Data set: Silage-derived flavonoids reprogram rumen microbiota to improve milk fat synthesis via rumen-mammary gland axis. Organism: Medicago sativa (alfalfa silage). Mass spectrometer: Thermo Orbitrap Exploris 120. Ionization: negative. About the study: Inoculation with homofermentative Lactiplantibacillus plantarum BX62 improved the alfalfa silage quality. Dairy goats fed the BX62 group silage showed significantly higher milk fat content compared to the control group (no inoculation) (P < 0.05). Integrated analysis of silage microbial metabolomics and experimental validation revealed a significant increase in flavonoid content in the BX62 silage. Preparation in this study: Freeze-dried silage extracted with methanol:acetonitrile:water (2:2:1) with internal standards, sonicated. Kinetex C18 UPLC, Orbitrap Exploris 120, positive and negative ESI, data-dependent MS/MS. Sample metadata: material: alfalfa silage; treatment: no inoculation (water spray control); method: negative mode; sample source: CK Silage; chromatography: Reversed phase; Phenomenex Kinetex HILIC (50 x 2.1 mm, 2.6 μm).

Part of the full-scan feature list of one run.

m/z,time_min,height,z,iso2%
281.211,4.49,2.0e6,-,-
183.138,4.49,1.4e6,-,-
522.269,4.51,1.2e6,-,-
271.190,4.51,1.1e6,-,-
190.257,4.51,8.2e6,1,-
88.384,4.51,3.4e6,-,-
831.427,4.51,2.5e6,1,40
798.459,4.51,2.3e6,-,-
279.196,4.51,1.5e6,-,-
189.251,4.52,2.1e6,-,-
393.226,4.52,1.7e6,1,-
88.496,4.52,1.3e6,-,-
1043.546,4.52,9.9e5,-,-
521.266,4.53,5.4e6,2,-
417.263,4.53,1.1e6,1,-
635.412,4.53,2.1e6,1,-
390.263,4.53,1.6e6,1,-
597.435,4.53,1.1e6,-,-
356.279,4.53,1.0e6,-,-
171.138,4.54,7.7e6,1,-
408.237,4.54,1.7e6,1,-
1055.540,4.54,1.5e6,2,-
1091.684,4.54,1.4e6,1,-
527.229,4.54,1.1e6,-,-
352.248,4.55,1.5e6,-,-
453.084,4.55,9.5e5,-,-
385.258,4.55,3.7e6,1,-
809.429,4.55,3.6e6,1,-
185.117,4.55,2.5e6,-,-
377.229,4.55,2.4e6,1,-
351.229,4.55,2.1e6,-,-
358.222,4.55,1.4e6,1,-
645.362,4.55,1.3e6,1,-
611.487,4.55,1.2e6,1,-
73.807,4.55,1.0e6,-,-
339.199,4.55,9.7e5,-,-
613.442,4.56,2.0e6,1,-
1103.515,4.57,3.4e6,1,51
233.084,4.57,3.4e6,1,-
881.414,4.57,2.6e6,1,16
